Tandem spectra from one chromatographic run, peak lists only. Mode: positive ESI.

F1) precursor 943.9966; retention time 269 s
(155.0652,9%) (202.7684,2%) (253.0417,8%) (266.8626,5%) (419.0074,2%) (448.2917,9%) (497.9438,6%) (587.2769,5%) (633.0820,4%) (778.0677,9%) (841.3975,9%) (849.0806,3%) (861.4578,6%) (879.9452,7%) (887.0476,5%) (887.4325,5%) (936.3728,2%) (943.9979,100%)

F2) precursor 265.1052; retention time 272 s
(248.1180,20%) (265.1027,100%)

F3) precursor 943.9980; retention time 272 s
(193.0657,64%) (201.1165,69%) (207.1000,100%) (226.1279,80%) (230.1078,50%) (246.8118,64%) (263.2020,17%) (286.0207,75%) (322.1747,72%) (341.4088,34%) (389.2139,67%) (436.8984,39%) (555.3080,31%) (562.9473,42%) (604.9271,23%) (627.8630,59%) (639.0052,75%) (664.7637,52%) (689.3033,66%) (695.9427,67%) (703.3973,59%) (750.2169,39%) (823.0964,58%) (876.0154,67%) (912.2842,39%)

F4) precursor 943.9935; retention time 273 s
(97.0244,11%) (141.0567,12%) (291.1208,9%) (299.1623,10%) (331.1430,5%) (337.0972,7%) (458.2458,8%) (466.8961,5%) (508.9484,5%) (619.2354,2%) (633.3952,6%) (659.4222,7%) (689.4381,3%) (744.8666,5%) (867.0751,6%) (921.7291,5%) (940.9805,6%) (942.4078,7%) (943.9839,100%)

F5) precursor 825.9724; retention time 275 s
(109.0278,7%) (120.0777,9%) (167.9339,5%) (175.1025,8%) (239.0881,6%) (245.8525,5%) (245.8881,9%) (245.9096,6%) (247.8893,13%) (254.8928,5%) (263.9095,6%) (266.8798,5%) (268.8807,5%) (291.9311,5%) (307.9168,6%) (313.1034,7%) (315.8906,8%) (320.9153,8%) (321.9147,5%) (355.0775,6%) (360.8449,5%) (373.9258,9%) (375.9621,5%) (449.8882,5%) (451.1307,8%) (453.9501,7%) (471.9255,5%) (473.2327,8%) (485.2798,5%) (546.1683,5%) (693.9099,6%) (693.9594,5%) (707.0391,5%) (710.0460,5%) (764.9588,5%) (825.9627,100%)

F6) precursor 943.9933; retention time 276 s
(227.0966,8%) (229.1169,7%) (249.1418,9%) (287.1306,7%) (314.9862,11%) (326.2273,6%) (417.1670,3%) (439.3582,5%) (471.9671,6%) (523.1244,5%) (523.2817,5%) (526.9926,5%) (539.9400,6%) (597.3730,4%) (615.3748,2%) (648.3750,2%) (650.1012,2%) (795.4606,5%) (822.8574,3%) (889.3634,4%) (921.7704,3%) (936.4934,3%) (941.3041,2%) (941.5254,3%) (941.9573,2%) (943.9858,100%)

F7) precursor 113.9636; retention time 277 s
(108.9402,66%) (113.9607,100%)

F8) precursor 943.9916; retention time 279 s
(175.1458,11%) (199.0670,7%) (205.1046,9%) (219.1246,7%) (226.0952,7%) (233.1864,6%) (249.0611,7%) (354.0082,7%) (360.9006,9%) (418.9845,7%) (437.7096,5%) (439.3048,6%) (679.9927,5%) (756.8014,6%) (758.2250,3%) (819.9249,5%) (843.3161,4%) (862.9458,4%) (881.1712,4%) (897.7682,6%) (905.2349,7%) (911.0319,6%) (942.4110,5%) (943.9918,100%)

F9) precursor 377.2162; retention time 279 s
(191.1840,12%) (289.1613,13%) (301.9077,9%) (329.0181,6%) (366.1106,6%) (377.2177,100%)

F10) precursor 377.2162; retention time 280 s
(208.8969,7%) (274.0572,9%) (293.1258,8%) (335.1670,11%) (353.9805,8%) (377.2175,100%)

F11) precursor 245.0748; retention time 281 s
(124.0889,27%) (131.1043,9%) (200.0991,16%) (245.0760,100%)

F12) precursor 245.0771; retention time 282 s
(151.0251,25%) (205.0401,16%) (245.0771,100%)

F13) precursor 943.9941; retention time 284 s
(143.0208,7%) (159.1151,9%) (173.0931,8%) (177.1579,9%) (205.1422,6%) (207.0887,8%) (225.1113,6%) (229.2005,7%) (243.0884,7%) (249.1626,7%) (254.8701,7%) (275.2391,7%) (302.1409,7%) (309.1252,7%) (325.1753,6%) (343.2284,6%) (357.1069,7%) (383.3212,5%) (411.3613,8%) (414.1266,5%) (424.2291,5%) (440.8533,7%) (441.3556,10%) (442.3802,13%) (451.1430,5%) (536.2686,5%) (582.3923,6%) (605.4325,7%) (617.4003,5%) (637.4102,6%) (794.4210,6%) (801.0455,7%) (903.0281,5%) (906.8470,5%) (927.3682,5%) (943.9915,100%)

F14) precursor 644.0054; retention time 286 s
(118.9706,12%) (228.0909,11%) (237.1131,15%) (255.1180,13%) (259.8983,10%) (263.1531,11%) (310.8470,10%) (311.9922,12%) (314.0190,3%) (339.2334,9%) (370.8749,15%) (399.0252,11%) (423.2216,5%) (423.9065,8%) (428.9590,6%) (470.7511,14%) (494.6912,13%) (517.0838,8%) (533.0114,8%) (581.0289,10%) (598.9299,16%) (642.2592,6%) (644.0065,100%)

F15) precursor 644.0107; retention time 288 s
(215.9193,8%) (274.0887,12%) (330.0137,8%) (347.1806,16%) (357.1917,16%) (390.1852,12%) (392.9385,10%) (441.8714,14%) (464.9637,19%) (515.2768,16%) (526.2470,17%) (532.9774,5%) (564.0972,8%) (599.0312,8%) (604.0678,20%) (604.8950,9%) (644.0026,100%)

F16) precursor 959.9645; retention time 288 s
(185.0879,15%) (273.1386,13%) (325.1523,24%) (344.1832,14%) (349.2226,13%) (372.8631,18%) (482.1458,11%) (548.0190,16%) (601.9456,10%) (607.2622,10%) (637.9507,9%) (642.0559,4%) (645.8926,5%) (680.8398,10%) (691.9814,8%) (838.5521,9%) (876.9861,7%) (894.3527,11%) (926.4035,8%) (945.7651,9%) (957.1959,7%) (957.9288,10%) (957.9915,14%) (958.3621,10%) (959.9619,100%)

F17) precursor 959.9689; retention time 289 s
(175.0343,9%) (177.0137,5%) (191.1302,33%) (217.1927,17%) (255.1429,26%) (258.9553,22%) (264.9195,16%) (281.0910,22%) (293.1530,30%) (345.9256,13%) (359.0304,16%) (468.0431,14%) (601.9279,19%) (615.3514,14%) (637.2429,19%) (657.9753,12%) (680.8052,14%) (698.9501,14%) (699.1016,11%) (713.9503,16%) (742.1542,14%) (749.0922,14%) (783.8324,13%) (796.0471,16%) (815.5259,5%) (825.9473,14%) (841.3538,14%) (898.4075,14%) (902.0408,32%) (915.0330,11%) (932.3846,18%) (957.9959,41%) (959.9669,100%)

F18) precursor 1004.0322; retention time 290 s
(283.0927,12%) (305.1673,14%) (337.9100,13%) (397.9274,12%) (441.0690,4%) (446.2751,25%) (466.9290,10%) (481.9496,9%) (502.2592,11%) (519.1818,17%) (529.7962,11%) (610.9360,12%) (633.8089,8%) (713.3533,10%) (721.5004,10%) (740.4638,21%) (818.0519,11%) (843.4808,12%) (943.8973,23%) (943.9800,100%) (944.7945,13%) (944.9548,25%) (944.9972,21%) (946.0090,10%) (986.1250,12%)

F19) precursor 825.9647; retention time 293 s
(111.0427,7%) (185.8932,7%) (245.8921,11%) (247.9281,8%) (261.9102,6%) (262.9779,6%) (263.8940,8%) (263.9121,6%) (268.8706,7%) (316.8829,6%) (321.8857,9%) (321.9281,5%) (327.0226,6%) (330.1603,5%) (331.1442,6%) (358.8710,10%) (358.8961,7%) (389.9637,11%) (409.0463,7%) (432.9451,5%) (449.9302,7%) (462.9308,6%) (467.9191,6%) (469.9028,14%) (503.0476,5%) (511.2435,7%) (579.9007,6%) (581.9401,5%) (583.9293,6%) (600.9863,6%) (631.9693,5%) (633.1626,6%) (713.0327,6%) (823.0027,5%) (824.0935,6%) (825.9617,100%)

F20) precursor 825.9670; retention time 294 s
(228.9033,8%) (239.1606,4%) (243.8599,4%) (245.8932,14%) (252.9096,6%) (263.9046,6%) (274.9295,5%) (289.9038,8%) (335.8927,9%) (337.8923,8%) (348.3200,5%) (356.9014,12%) (358.8955,7%) (403.1594,7%) (425.8898,7%) (450.9081,4%) (581.9432,8%) (582.9324,4%) (644.0160,4%) (693.9451,18%) (695.9498,14%) (731.7338,4%) (745.1843,7%) (749.1932,5%) (755.3746,4%) (784.9405,4%) (786.9069,7%) (822.0014,5%) (823.0434,4%) (825.9654,100%)

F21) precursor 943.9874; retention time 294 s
(109.0955,11%) (111.0409,13%) (139.9468,12%) (150.9336,4%) (216.9209,9%) (290.7976,10%) (305.1245,6%) (305.1897,15%) (309.1288,12%) (339.1979,6%) (400.2043,5%) (439.3549,10%) (440.3496,7%) (454.7529,8%) (544.6548,8%) (580.7536,6%) (603.4488,8%) (625.8690,9%) (663.9322,4%) (730.2938,7%) (735.2521,5%) (738.3889,5%) (744.4202,9%) (941.5117,6%) (942.4210,7%) (943.9973,100%)

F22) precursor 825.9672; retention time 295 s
(229.1505,7%) (237.9269,6%) (245.8836,10%) (255.9535,7%) (263.9097,8%) (266.8659,6%) (302.9853,6%) (313.8932,7%) (339.0975,10%) (339.9335,5%) (355.9005,8%) (359.1892,6%) (423.9974,7%) (436.9516,4%) (467.1626,5%) (469.9098,6%) (495.0555,7%) (503.7426,7%) (579.9473,5%) (581.8546,7%) (581.9411,10%) (582.9243,12%) (583.9200,10%) (587.9889,7%) (655.0043,7%) (679.3601,7%) (687.4562,5%) (693.9340,5%) (695.9299,5%) (715.3167,6%) (742.3073,8%) (755.1614,5%) (807.9509,8%) (822.9910,12%) (823.0524,5%) (825.9694,100%)

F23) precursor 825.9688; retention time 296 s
(247.9307,12%) (249.9253,9%) (255.9725,13%) (262.9351,11%) (263.0871,18%) (274.0798,5%) (315.9053,4%) (319.1325,11%) (321.9353,18%) (337.8942,8%) (357.8951,10%) (403.1741,13%) (435.1165,5%) (458.8195,9%) (471.9164,9%) (499.9759,13%) (520.9687,3%) (546.9551,9%) (557.0211,11%) (559.9245,8%) (579.9226,7%) (581.9310,7%) (582.9156,5%) (628.9352,9%) (693.8984,8%) (696.8958,9%) (762.8686,13%) (768.8989,8%) (778.9734,12%) (800.1373,10%) (822.5478,4%) (823.7889,5%) (825.9772,100%)

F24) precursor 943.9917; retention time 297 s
(245.1330,10%) (265.0932,6%) (299.9050,7%) (359.1844,8%) (373.2477,9%) (500.7998,3%) (637.8430,5%) (682.3698,3%) (796.4509,5%) (904.0208,4%) (927.0250,7%) (941.1182,7%) (941.4614,4%) (944.0004,100%)

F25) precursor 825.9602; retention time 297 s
(210.1187,5%) (226.9969,4%) (228.9183,6%) (229.9237,6%) (243.8305,7%) (245.9402,15%) (246.9263,6%) (251.9256,5%) (256.9573,7%) (261.9082,7%) (263.9064,5%) (264.8922,6%) (287.0443,6%) (315.9226,6%) (317.9009,8%) (321.9315,5%) (331.2096,5%) (337.9027,6%) (357.9299,5%) (381.1641,5%) (447.9068,6%) (449.9046,10%) (472.1789,4%) (488.9817,5%) (579.9147,11%) (581.8582,4%) (581.9118,14%) (582.8806,6%) (584.9476,4%) (655.9570,5%) (673.9775,4%) (696.7770,4%) (749.0154,7%) (758.6168,8%) (790.9909,6%) (825.9583,100%)

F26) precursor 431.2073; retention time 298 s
(98.0547,28%) (133.0623,52%) (151.0795,29%) (297.1339,100%) (306.1519,21%) (391.0758,16%) (393.2525,17%) (429.0695,12%)

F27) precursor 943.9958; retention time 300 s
(247.0935,12%) (271.1518,11%) (409.2289,12%) (417.2581,9%) (432.8755,8%) (536.9594,7%) (625.1235,7%) (776.9909,6%) (870.3576,9%) (902.9590,3%) (909.5207,6%) (943.9918,100%)

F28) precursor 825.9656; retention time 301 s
(189.1193,9%) (199.0660,10%) (212.0405,9%) (217.1159,7%) (228.1769,3%) (243.8881,9%) (247.8912,7%) (249.1498,8%) (250.9066,14%) (261.8943,8%) (263.8959,7%) (295.9297,10%) (355.9157,7%) (357.8957,6%) (359.8996,6%) (429.9096,7%) (437.2122,7%) (438.1917,3%) (447.9031,5%) (449.9134,14%) (450.0802,4%) (470.1998,12%) (475.1412,7%) (492.9140,6%) (530.9490,6%) (563.9391,7%) (580.9597,9%) (581.9290,39%) (582.9471,14%) (694.9313,7%) (695.9584,4%) (711.8961,4%) (822.3238,8%) (823.0488,5%) (824.0099,10%) (825.9644,100%)

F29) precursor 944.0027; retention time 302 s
(164.9196,11%) (249.1293,6%) (278.2295,5%) (395.1985,13%) (594.2905,6%) (654.2787,7%) (709.2292,11%) (770.9666,8%) (837.0852,3%) (839.2743,5%) (878.8421,4%) (885.3937,4%) (904.3445,3%) (944.0015,100%)

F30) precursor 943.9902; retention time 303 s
(217.1296,2%) (266.9266,7%) (288.8236,9%) (305.1694,9%) (319.8598,7%) (468.8511,12%) (508.3017,6%) (670.6917,15%) (694.9515,3%) (816.3054,15%) (885.4083,13%) (911.3873,9%) (928.2639,3%) (943.9926,100%)

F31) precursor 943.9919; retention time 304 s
(205.1069,11%) (319.1215,17%) (418.1798,4%) (419.3743,6%) (546.2557,12%) (601.0245,9%) (602.0032,7%) (603.1221,14%) (683.0780,10%) (703.4569,13%) (835.7318,9%) (881.1603,5%) (883.1362,5%) (894.9202,7%) (900.0532,3%) (913.0131,10%) (943.9898,100%)

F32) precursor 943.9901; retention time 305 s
(149.1099,12%) (246.1528,11%) (288.1766,9%) (303.0000,7%) (341.1609,12%) (342.9305,9%) (367.9091,7%) (445.9567,7%) (523.0800,7%) (528.2605,6%) (572.9954,4%) (604.3070,9%) (622.0113,5%) (631.1170,4%) (632.0480,7%) (718.3271,11%) (724.9209,8%) (877.9883,13%) (879.1063,6%) (943.9907,100%)

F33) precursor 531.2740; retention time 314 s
(91.0533,4%) (111.0455,5%) (118.0836,5%) (119.0849,100%) (120.0893,10%) (133.0630,11%) (263.1277,13%) (397.1968,6%) (398.2023,5%) (411.1846,5%) (531.2751,23%)

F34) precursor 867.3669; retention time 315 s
(437.1890,8%) (453.0873,6%) (453.1658,100%) (454.1593,31%) (455.1593,12%) (593.0441,7%)

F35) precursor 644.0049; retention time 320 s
(261.1112,21%) (299.2603,21%) (305.1028,14%) (317.2680,21%) (471.2197,14%) (489.2024,10%) (501.2160,5%) (614.1018,17%) (644.0070,100%)

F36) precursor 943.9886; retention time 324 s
(375.2115,11%) (386.8744,8%) (459.1763,4%) (481.2051,3%) (527.0341,8%) (534.2529,7%) (575.8180,10%) (576.7519,10%) (645.6339,7%) (706.5638,5%) (706.9615,6%) (739.0147,4%) (898.5469,11%) (906.8433,6%) (931.9640,3%) (943.9842,100%)

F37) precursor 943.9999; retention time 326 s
(128.1272,8%) (227.9750,12%) (303.2796,5%) (328.0448,7%) (361.1699,10%) (393.2958,9%) (456.0978,12%) (639.2650,7%) (703.1030,9%) (804.7326,6%) (841.7052,10%) (899.1201,8%) (904.0670,9%) (905.0269,7%) (943.9918,100%)

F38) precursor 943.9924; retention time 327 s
(176.0891,10%) (283.0390,19%) (322.8546,21%) (418.0802,8%) (441.4960,5%) (484.2783,8%) (488.8112,17%) (585.3361,14%) (672.9698,11%) (743.0453,10%) (766.6264,6%) (831.2189,9%) (848.1137,9%) (940.4816,6%) (941.5526,7%) (943.9833,100%)

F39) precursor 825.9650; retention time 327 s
(243.8962,8%) (245.8873,16%) (247.8832,5%) (247.9431,9%) (254.0857,9%) (256.9635,9%) (321.0470,8%) (324.2134,5%) (335.9095,6%) (337.8057,5%) (342.0034,7%) (351.9825,15%) (374.7603,6%) (388.8050,4%) (422.2447,8%) (427.2388,5%) (433.9342,9%) (449.9094,6%) (451.9099,6%) (467.9297,5%) (483.9332,5%) (581.9263,10%) (583.9276,5%) (583.9662,6%) (595.7272,5%) (620.9508,6%) (693.9430,5%) (694.9396,6%) (695.9164,7%) (701.2933,4%) (727.9814,7%) (769.4346,9%) (778.9413,7%) (783.9846,6%) (823.6133,10%) (825.9706,100%)

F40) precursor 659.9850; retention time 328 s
(168.9343,78%) (228.0184,72%) (272.8044,28%) (310.8653,62%) (317.2365,23%) (317.2793,41%) (337.1842,56%) (350.1759,55%) (371.2825,31%) (451.2126,84%) (484.0495,47%) (500.1723,44%) (521.9719,38%) (600.0436,66%) (601.0703,75%) (605.2510,45%) (633.9893,42%) (638.9705,100%)

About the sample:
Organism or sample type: Staphylococcus aureus
Instrument: maXis
Preparation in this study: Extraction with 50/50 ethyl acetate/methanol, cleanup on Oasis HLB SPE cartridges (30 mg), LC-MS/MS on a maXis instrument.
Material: bacterial isolate extract
Extract: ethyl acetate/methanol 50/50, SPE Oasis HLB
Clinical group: atopic dermatitis
Study: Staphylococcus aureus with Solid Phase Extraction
